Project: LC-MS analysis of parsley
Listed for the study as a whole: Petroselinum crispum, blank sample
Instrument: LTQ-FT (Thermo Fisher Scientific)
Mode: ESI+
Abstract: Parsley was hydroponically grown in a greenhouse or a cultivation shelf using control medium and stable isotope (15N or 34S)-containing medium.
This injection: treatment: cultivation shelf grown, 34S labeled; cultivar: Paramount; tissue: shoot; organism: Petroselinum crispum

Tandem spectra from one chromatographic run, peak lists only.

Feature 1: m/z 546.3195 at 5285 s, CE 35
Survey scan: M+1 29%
289.278/22
319.337/33
337.285/24
380.331/30
387.408/34
405.315/999
448.543/22
503.349/32
528.288/136

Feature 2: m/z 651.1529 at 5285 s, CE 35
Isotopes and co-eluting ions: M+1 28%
271.149/999
433.211/48
475.165/39
519.201/600
565.109/68
632.359/34
633.695/37

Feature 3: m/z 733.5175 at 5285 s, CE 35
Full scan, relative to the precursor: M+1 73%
221.167/257
353.344/308
381.315/239
513.519/234
519.398/204
525.446/209
599.452/255
641.668/377
673.622/172
715.583/999

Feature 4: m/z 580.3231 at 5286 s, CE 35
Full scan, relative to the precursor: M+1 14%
269.196/242
287.261/822
312.305/298
341.303/999
392.236/205
410.194/624
439.359/379
464.256/168
482.251/272
561.583/154

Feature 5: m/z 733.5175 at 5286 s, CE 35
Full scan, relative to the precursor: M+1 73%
220.969/609
291.332/330
325.397/381
353.375/732
525.425/677
599.506/769
600.501/330
641.502/793
715.620/999
716.573/589

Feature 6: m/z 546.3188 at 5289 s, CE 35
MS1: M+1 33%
319.286/34
380.169/30
387.363/26
405.309/999
448.528/29
503.358/25
528.352/142

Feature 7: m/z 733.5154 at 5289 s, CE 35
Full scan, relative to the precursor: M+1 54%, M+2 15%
221.189/240
291.286/186
325.230/471
353.165/367
381.227/231
513.493/196
525.536/507
599.591/363
641.551/490
715.539/999

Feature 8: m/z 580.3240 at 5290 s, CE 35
269.258/238
287.259/839
312.319/339
341.362/999
392.337/187
410.266/700
439.385/408
464.300/107
482.210/306
561.392/128

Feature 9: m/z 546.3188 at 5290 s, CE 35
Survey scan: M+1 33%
337.275/29
380.304/34
387.476/30
405.362/999
406.396/859
448.391/39
449.490/33
503.295/27
528.350/158
529.383/135

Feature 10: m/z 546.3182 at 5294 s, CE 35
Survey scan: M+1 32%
320.358/31
337.241/27
380.250/41
388.474/28
405.363/999
406.349/893
448.448/46
503.407/35
528.397/180
529.387/141

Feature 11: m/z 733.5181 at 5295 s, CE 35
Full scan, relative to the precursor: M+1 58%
221.152/260
325.135/385
353.358/361
381.346/282
383.351/510
525.405/342
526.421/332
600.559/441
715.532/811
716.493/999

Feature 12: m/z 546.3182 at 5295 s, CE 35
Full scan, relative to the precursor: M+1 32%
405.324/62
406.368/319
407.391/999
449.445/20
504.331/21
505.403/23
529.597/100
530.458/74

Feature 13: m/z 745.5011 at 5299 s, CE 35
367.375/38
453.280/918
533.344/999
534.376/82
559.552/43
561.524/42
573.502/39
615.582/36
726.853/58
727.635/139

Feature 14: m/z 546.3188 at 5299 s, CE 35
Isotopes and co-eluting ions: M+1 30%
319.190/42
337.319/33
380.257/29
405.372/999
406.331/905
449.466/28
503.282/35
504.360/35
528.382/160
529.323/190

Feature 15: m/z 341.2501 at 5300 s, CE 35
121.013/43
135.015/31
173.012/26
186.953/31
225.250/34
247.243/68
299.208/47
305.253/38
322.748/59
323.384/999

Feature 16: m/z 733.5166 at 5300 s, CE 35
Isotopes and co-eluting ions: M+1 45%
221.170/464
287.151/191
381.372/216
383.355/226
525.476/424
526.457/271
599.450/225
600.538/214
715.689/999
716.603/434

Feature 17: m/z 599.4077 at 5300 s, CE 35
203.202/115
221.181/411
281.117/159
299.262/111
391.462/119
427.419/138
507.467/999
563.347/185
580.582/147
581.458/735

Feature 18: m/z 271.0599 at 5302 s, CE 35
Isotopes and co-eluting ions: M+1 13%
152.941/68
202.973/999
228.944/27
253.257/24

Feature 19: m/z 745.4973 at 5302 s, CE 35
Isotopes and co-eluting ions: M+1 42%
450.530/54
453.324/999
454.390/71
533.423/850
534.517/50
573.160/54
587.349/61
601.503/85
707.028/74
727.477/206

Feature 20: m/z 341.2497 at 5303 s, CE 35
121.062/43
135.117/42
149.147/26
173.050/26
225.257/27
243.129/22
247.270/71
299.128/40
305.222/45
323.279/999

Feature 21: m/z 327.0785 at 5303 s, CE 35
153.018/79
214.988/330
227.138/103
228.056/84
229.153/114
233.093/305
249.139/78
251.171/88
291.163/64
309.248/999

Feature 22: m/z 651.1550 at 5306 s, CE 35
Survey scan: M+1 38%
271.090/999
403.209/31
433.097/63
475.218/39
519.140/561
565.075/69
632.482/24

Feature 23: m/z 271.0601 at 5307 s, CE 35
152.952/54
202.988/999
229.108/25
253.147/23
271.059/40

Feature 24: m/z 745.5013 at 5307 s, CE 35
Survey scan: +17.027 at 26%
453.325/999
454.372/51
533.422/883
534.396/82
551.908/57
583.446/63
601.707/57
615.249/93
643.464/66
727.495/249

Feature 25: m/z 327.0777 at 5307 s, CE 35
153.091/107
213.134/68
214.993/381
228.085/121
229.116/139
233.095/366
249.250/98
251.054/102
291.146/79
309.199/999

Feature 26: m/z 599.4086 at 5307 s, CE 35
221.191/291
299.300/86
373.242/97
377.250/100
391.400/177
441.395/86
507.492/999
563.483/104
580.475/114
581.465/718

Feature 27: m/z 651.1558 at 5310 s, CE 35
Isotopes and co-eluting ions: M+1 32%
271.074/999
403.183/37
433.197/44
475.251/44
519.200/690
565.148/55
632.684/41
633.559/28

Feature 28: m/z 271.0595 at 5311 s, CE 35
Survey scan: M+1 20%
152.926/49
203.020/999
253.242/23
271.060/32

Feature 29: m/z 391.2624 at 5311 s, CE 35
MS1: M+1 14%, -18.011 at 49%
145.060/114
149.002/145
233.192/112
277.262/139
291.244/114
335.269/196
345.414/118
355.408/145
363.257/159
373.261/999

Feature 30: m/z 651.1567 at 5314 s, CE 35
271.081/999
403.217/20
433.045/42
475.117/26
519.157/547
565.250/40
632.515/31
633.424/27

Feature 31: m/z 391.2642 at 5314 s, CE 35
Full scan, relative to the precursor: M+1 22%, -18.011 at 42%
149.042/176
209.178/167
211.104/156
251.088/147
289.324/130
331.367/150
335.208/217
345.251/128
363.200/129
373.415/999

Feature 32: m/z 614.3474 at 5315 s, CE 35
289.336/123
377.338/180
503.799/170
521.246/198
539.408/205
553.538/126
554.620/118
557.259/120
595.488/999
596.492/231

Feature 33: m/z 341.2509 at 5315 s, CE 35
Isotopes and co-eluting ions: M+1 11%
121.097/32
135.092/27
157.052/21
168.992/24
183.020/22
187.060/21
247.254/32
305.317/49
323.236/999

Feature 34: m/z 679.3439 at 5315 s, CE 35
429.301/469
507.339/418
549.596/319
563.425/242
619.502/294
621.520/290
643.424/278
660.854/875
661.633/999
669.652/273

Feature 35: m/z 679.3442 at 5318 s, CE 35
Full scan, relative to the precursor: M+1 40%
307.205/135
429.183/156
507.158/353
516.478/193
547.573/201
591.365/153
647.594/133
660.573/559
661.420/999
662.549/295

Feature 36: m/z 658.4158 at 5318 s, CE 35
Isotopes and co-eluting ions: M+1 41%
461.466/999
479.391/90
492.525/83
570.013/88
598.919/131
602.653/138
605.422/654
622.249/131
639.578/267
640.535/288

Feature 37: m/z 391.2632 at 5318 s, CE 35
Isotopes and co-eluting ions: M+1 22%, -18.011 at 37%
251.111/123
281.076/120
282.190/121
289.189/134
299.306/123
331.322/135
345.229/122
355.318/147
363.437/137
373.286/999

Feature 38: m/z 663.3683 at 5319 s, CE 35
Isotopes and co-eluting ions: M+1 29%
413.222/194
491.386/999
501.377/24
551.466/79
607.428/152
644.700/26

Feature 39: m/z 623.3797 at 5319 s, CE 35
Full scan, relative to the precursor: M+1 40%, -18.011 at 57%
433.211/127
453.437/108
477.674/177
479.195/137
501.454/137
563.492/454
569.081/133
587.503/430
604.660/417
605.497/999

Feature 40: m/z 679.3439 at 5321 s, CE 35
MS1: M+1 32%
397.221/160
429.243/211
479.414/201
507.365/999
604.339/158
619.323/168
620.876/164
632.352/193
660.639/721
661.515/823

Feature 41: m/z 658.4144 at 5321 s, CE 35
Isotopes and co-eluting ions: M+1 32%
229.050/122
307.211/199
443.521/121
461.432/999
479.472/187
499.221/84
605.480/450
623.388/146
639.614/160
640.514/361

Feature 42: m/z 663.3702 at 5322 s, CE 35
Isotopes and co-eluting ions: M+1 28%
413.289/224
491.342/999
551.291/37
607.370/84
645.432/28

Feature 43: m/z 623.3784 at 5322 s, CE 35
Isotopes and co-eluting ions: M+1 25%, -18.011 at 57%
227.135/121
309.166/167
433.510/112
489.426/78
563.388/191
569.526/92
587.501/147
590.777/94
605.276/999
606.497/104

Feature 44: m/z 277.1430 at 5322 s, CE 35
83.043/999
195.155/222
203.177/166
207.170/255
221.060/199
231.117/321
235.225/638
249.264/183
259.123/732
262.247/164

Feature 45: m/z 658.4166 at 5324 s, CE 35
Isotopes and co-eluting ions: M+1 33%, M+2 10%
383.335/97
443.426/116
461.478/999
479.497/89
601.491/77
605.359/359
623.049/116
625.881/54
639.673/137
640.495/238

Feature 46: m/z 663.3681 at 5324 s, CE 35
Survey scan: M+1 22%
413.328/214
491.389/999
551.406/36
607.431/56

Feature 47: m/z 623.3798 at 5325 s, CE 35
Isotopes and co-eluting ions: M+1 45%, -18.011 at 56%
227.139/227
309.365/126
371.100/181
373.239/118
531.399/114
549.274/120
563.534/156
587.616/112
604.780/440
605.609/999

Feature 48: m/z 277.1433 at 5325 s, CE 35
82.987/999
135.064/112
194.934/129
207.119/113
221.166/185
231.142/205
235.271/515
241.145/160
249.129/208
259.227/536

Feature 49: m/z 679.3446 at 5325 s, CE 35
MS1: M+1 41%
356.724/142
429.402/201
456.145/101
507.209/999
508.253/291
518.589/109
633.677/201
643.416/129
661.552/666
662.611/190

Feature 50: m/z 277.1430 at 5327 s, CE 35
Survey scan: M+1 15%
82.971/999
135.071/238
149.084/148
195.026/269
221.142/198
231.076/156
235.081/500
235.919/226
249.175/164
259.043/732

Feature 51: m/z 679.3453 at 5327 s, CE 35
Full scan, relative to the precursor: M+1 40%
429.169/138
507.209/999
508.222/348
616.625/106
621.511/127
633.444/100
643.593/109
661.399/214
662.362/211
663.031/98

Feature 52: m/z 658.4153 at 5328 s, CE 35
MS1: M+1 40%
353.147/240
365.365/199
444.471/175
461.425/999
462.519/996
606.408/704
613.795/200
624.374/172
640.776/446
641.583/626

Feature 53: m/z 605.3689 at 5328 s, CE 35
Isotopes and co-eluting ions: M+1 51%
229.199/220
323.214/160
341.252/319
355.319/146
359.252/288
415.317/280
433.362/422
531.395/137
569.456/323
587.400/999

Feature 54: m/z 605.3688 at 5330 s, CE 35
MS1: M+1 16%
229.221/167
323.362/156
341.362/329
355.219/236
359.243/235
415.330/246
433.411/533
531.383/167
569.603/398
587.488/999

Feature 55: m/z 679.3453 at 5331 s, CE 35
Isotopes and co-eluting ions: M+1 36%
348.237/98
369.227/94
421.495/81
429.230/274
507.308/999
508.289/162
635.663/189
647.905/119
661.817/725
662.821/145

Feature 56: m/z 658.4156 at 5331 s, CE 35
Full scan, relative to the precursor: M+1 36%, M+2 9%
461.395/552
462.449/999
599.203/141
605.672/153
606.384/223
615.585/211
624.131/163
640.533/200
641.186/519
641.934/208

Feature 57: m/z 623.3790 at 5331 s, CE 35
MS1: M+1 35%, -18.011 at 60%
227.252/226
309.336/297
371.298/153
461.454/165
479.525/175
563.446/187
587.514/248
588.515/174
605.408/999
606.503/760

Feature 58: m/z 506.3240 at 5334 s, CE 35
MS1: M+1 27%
347.361/25
365.386/750
444.895/31
470.889/22
488.238/999
489.204/22

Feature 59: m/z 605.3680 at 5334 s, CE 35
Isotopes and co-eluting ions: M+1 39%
229.214/343
323.193/223
341.308/413
355.295/168
359.358/370
415.376/286
433.209/463
531.385/244
569.539/460
587.414/999

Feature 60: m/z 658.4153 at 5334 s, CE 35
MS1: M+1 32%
229.230/221
461.387/775
462.390/999
480.425/187
599.449/190
605.443/474
606.484/960
623.432/226
640.805/597
641.675/869

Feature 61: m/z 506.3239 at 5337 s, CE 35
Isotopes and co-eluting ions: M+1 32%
291.174/58
334.388/20
365.334/825
445.171/36
488.264/999

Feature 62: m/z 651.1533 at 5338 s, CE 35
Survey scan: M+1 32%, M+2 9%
271.073/999
433.075/59
475.185/33
519.141/636
565.229/55
632.849/51
633.755/27

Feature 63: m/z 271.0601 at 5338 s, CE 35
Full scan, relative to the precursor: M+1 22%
153.041/55
203.031/999
252.904/26

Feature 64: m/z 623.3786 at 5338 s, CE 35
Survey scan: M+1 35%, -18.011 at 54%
227.231/162
309.298/270
371.209/156
373.338/140
479.514/226
565.543/230
569.643/155
587.618/448
605.392/999
606.360/559

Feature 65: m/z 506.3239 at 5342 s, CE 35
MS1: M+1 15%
291.250/48
365.418/809
445.189/41
488.256/999

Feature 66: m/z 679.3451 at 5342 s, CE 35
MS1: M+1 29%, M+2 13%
349.427/128
429.191/231
493.226/125
507.342/999
594.713/161
619.634/171
643.140/138
647.488/181
660.331/307
661.411/621

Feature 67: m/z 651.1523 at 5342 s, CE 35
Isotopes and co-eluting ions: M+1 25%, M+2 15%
271.092/999
403.193/21
433.113/55
475.028/42
519.212/626
565.094/69
632.548/36
633.356/24

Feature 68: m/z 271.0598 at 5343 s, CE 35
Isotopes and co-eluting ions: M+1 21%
144.906/21
153.001/83
203.015/999
253.205/25

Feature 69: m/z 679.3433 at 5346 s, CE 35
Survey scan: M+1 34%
367.124/154
429.277/319
468.650/166
491.198/171
507.216/864
567.507/149
589.364/164
647.412/270
660.591/558
661.536/999

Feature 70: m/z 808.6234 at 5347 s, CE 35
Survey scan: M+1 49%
313.318/72
419.346/116
478.427/23
496.537/999

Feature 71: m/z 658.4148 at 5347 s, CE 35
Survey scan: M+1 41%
407.096/133
461.360/710
517.415/501
605.381/342
611.744/133
613.992/259
639.732/369
640.500/999
641.335/145
649.548/169

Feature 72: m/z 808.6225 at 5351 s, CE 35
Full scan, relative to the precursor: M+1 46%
313.244/86
419.405/165
496.420/999
790.625/28

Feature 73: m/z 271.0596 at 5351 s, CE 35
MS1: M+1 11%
152.983/91
203.101/999
229.074/44
243.059/29
253.316/39

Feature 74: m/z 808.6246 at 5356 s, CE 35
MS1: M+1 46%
313.342/110
419.376/157
478.478/26
496.447/999
790.730/22

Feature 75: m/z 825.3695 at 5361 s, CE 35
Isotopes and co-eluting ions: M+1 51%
271.047/999
512.483/64
675.324/59
693.295/621

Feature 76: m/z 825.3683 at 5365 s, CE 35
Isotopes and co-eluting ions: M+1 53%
271.156/999
313.251/32
379.198/28
403.113/26
512.419/55
675.414/67
693.279/631

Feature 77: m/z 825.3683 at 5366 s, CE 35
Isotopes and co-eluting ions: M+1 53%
271.076/999
272.054/146
313.181/37
675.313/47
693.315/569
694.360/203

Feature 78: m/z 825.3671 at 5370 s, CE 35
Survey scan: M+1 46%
271.047/999
313.054/24
379.153/32
403.266/22
512.512/48
675.469/50
693.343/686

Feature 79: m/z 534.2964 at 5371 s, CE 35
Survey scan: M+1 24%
221.219/73
403.134/74
448.891/57
461.460/58
471.346/117
475.292/999
478.417/83
487.152/70
515.511/470
516.592/74

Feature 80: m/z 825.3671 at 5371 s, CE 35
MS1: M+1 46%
271.082/999
272.082/149
313.111/31
513.405/25
675.396/26
676.433/24
693.280/500
694.309/300
807.567/26

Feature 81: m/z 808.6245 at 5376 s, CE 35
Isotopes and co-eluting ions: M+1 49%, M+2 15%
313.299/105
419.293/128
420.420/54
437.342/25
478.526/21
496.473/999
497.586/303
791.647/21

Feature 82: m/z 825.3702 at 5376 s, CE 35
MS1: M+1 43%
271.074/999
272.126/188
313.102/26
513.577/37
675.100/47
675.881/49
676.691/28
693.358/493
694.344/281
807.709/36

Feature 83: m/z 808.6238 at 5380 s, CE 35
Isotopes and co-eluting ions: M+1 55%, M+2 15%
313.364/87
419.351/129
437.347/27
496.426/999
790.535/31

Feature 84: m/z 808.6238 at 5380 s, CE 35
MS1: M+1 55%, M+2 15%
313.274/83
419.317/125
420.439/41
496.410/999
497.520/285

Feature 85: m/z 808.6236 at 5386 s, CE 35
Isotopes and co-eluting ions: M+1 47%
313.385/83
419.292/145
496.413/999
790.674/23

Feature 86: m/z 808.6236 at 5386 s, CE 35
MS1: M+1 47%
313.251/102
314.389/21
419.358/153
420.435/35
478.343/27
496.402/999
497.436/296

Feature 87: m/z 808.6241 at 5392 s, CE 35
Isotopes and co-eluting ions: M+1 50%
419.446/150
437.316/21
496.410/999
790.473/28

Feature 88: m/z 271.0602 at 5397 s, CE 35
152.929/158
202.994/999
211.088/20
215.132/35
225.105/40
229.081/66
243.114/22
253.247/93

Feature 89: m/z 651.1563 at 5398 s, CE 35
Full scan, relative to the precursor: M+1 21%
271.080/999
403.224/29
433.193/46
475.156/38
519.141/643
565.186/62
632.553/33
633.434/44

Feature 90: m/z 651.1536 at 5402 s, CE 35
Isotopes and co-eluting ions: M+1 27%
271.158/999
403.269/31
433.114/31
475.314/44
501.250/23
519.169/551
565.225/31
632.630/27
633.594/31

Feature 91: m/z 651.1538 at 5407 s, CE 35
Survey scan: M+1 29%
271.089/999
403.233/23
433.200/43
475.344/35
501.211/21
519.213/582
565.090/53
632.669/47
633.584/25

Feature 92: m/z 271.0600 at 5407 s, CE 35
119.012/37
147.022/26
152.994/198
187.097/28
203.056/999
215.070/34
229.005/69
243.246/32
252.051/27
253.193/125

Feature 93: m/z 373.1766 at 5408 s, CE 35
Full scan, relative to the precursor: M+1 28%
261.175/171
273.094/242
283.289/114
303.287/103
311.348/99
326.045/241
337.268/194
345.190/109
354.301/999
355.382/846

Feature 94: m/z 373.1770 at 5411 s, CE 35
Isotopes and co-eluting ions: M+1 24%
273.078/501
312.208/140
326.011/416
330.172/214
337.179/170
341.157/195
345.287/135
354.419/830
355.322/999
357.232/325

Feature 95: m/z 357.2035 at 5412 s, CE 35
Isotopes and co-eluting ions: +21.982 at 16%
257.117/999
338.363/47
339.308/79

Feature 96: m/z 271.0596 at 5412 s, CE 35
145.004/44
153.036/171
187.006/22
201.054/28
203.015/999
213.032/27
215.215/25
229.081/74
243.095/31
253.267/80

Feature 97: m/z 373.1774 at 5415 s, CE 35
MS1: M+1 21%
273.129/865
299.197/138
311.187/177
323.239/126
326.097/513
327.249/169
337.184/202
354.407/893
355.313/999
357.166/419

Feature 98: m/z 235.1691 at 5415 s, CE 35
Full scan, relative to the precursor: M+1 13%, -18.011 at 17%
119.020/81
121.035/280
125.090/102
133.085/105
136.993/88
140.996/110
175.068/432
179.034/243
189.121/796
217.100/999

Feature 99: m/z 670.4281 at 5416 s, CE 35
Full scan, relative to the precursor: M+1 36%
199.178/63
255.165/144
273.256/158
313.356/613
441.374/140
453.437/200
493.459/75
511.487/312
528.700/79
529.416/999

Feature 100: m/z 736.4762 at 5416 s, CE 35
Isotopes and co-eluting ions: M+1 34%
431.488/224
502.271/165
580.626/160
601.223/107
631.401/615
660.442/999
677.474/110
699.549/148
717.650/631
718.547/172

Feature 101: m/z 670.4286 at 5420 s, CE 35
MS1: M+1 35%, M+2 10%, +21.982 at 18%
199.105/50
255.210/119
273.182/118
297.290/72
313.301/558
441.351/87
453.384/159
493.435/82
511.497/318
529.420/999

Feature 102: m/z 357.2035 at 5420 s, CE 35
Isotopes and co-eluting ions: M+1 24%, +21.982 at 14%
257.082/999
338.397/39
339.298/74

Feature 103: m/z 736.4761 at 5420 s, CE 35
502.402/194
519.482/138
530.324/108
600.650/118
631.260/290
650.512/136
660.478/999
700.318/208
717.606/474
718.360/591

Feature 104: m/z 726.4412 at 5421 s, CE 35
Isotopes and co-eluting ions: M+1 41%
529.563/723
552.982/266
584.361/304
627.786/264
637.337/288
673.535/390
707.648/746
708.493/999
709.578/286
716.813/295

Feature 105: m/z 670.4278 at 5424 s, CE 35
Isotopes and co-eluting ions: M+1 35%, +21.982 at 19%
199.188/56
255.186/83
273.230/88
313.302/567
441.462/116
453.424/161
493.439/103
495.570/51
511.455/307
529.429/999

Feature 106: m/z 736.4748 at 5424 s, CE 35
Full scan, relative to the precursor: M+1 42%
457.335/139
475.689/150
520.517/135
631.036/169
660.409/999
692.561/120
699.892/136
717.560/857
718.733/623
719.735/118

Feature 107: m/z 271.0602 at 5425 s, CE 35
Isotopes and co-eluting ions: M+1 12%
119.090/34
153.040/153
159.087/22
163.039/22
203.021/999
215.141/34
225.100/43
229.065/52
243.037/48
253.257/54

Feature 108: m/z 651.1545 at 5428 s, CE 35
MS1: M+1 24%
271.096/999
403.210/26
433.029/52
475.193/33
519.200/595
565.213/57
633.377/38

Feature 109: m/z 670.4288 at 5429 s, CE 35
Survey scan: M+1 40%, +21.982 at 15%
313.275/649
441.356/113
442.412/103
453.349/129
454.389/146
494.451/113
511.509/317
512.488/229
529.450/999
530.496/673

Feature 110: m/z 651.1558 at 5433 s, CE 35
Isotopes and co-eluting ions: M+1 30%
271.133/999
433.142/35
475.160/25
519.138/628
565.119/46
632.468/51

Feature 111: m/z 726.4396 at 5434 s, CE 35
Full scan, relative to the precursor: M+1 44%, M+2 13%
271.273/271
355.397/258
414.140/245
529.376/383
538.813/235
559.791/244
562.174/319
673.405/310
707.871/319
708.556/999

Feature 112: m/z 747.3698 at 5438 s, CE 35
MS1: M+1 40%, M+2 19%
497.537/407
507.322/999
519.530/234
533.114/204
547.483/255
679.535/328
700.824/305
701.710/209
728.617/551
729.605/794

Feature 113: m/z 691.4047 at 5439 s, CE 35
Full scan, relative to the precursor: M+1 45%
419.352/81
461.492/61
501.507/78
511.466/297
529.550/999
547.347/77
571.546/64
655.487/125
672.492/67
673.482/454

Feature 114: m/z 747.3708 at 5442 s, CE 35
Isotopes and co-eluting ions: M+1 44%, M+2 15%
497.421/407
507.349/999
547.408/257
574.654/267
605.746/244
663.736/219
679.561/657
689.647/251
728.925/411
729.619/415

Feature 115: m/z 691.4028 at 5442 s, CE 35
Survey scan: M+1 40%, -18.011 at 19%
419.402/70
437.457/66
441.316/81
501.440/145
511.421/235
529.492/999
547.471/92
637.573/68
655.510/146
673.486/542

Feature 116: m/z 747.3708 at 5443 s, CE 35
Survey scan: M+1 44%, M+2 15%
497.137/285
507.326/999
508.334/270
520.576/161
679.499/541
680.480/296
701.536/160
729.661/652
730.530/690
731.638/173

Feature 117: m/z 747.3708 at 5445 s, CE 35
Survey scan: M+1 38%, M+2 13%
393.298/196
497.417/266
507.377/999
519.212/406
547.085/201
584.845/206
593.582/269
679.507/612
728.524/530
729.443/465

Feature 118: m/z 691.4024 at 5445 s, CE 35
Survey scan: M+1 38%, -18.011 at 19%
437.341/69
441.259/76
493.517/82
511.477/220
527.520/74
529.503/999
637.605/63
655.611/87
672.696/189
673.647/484
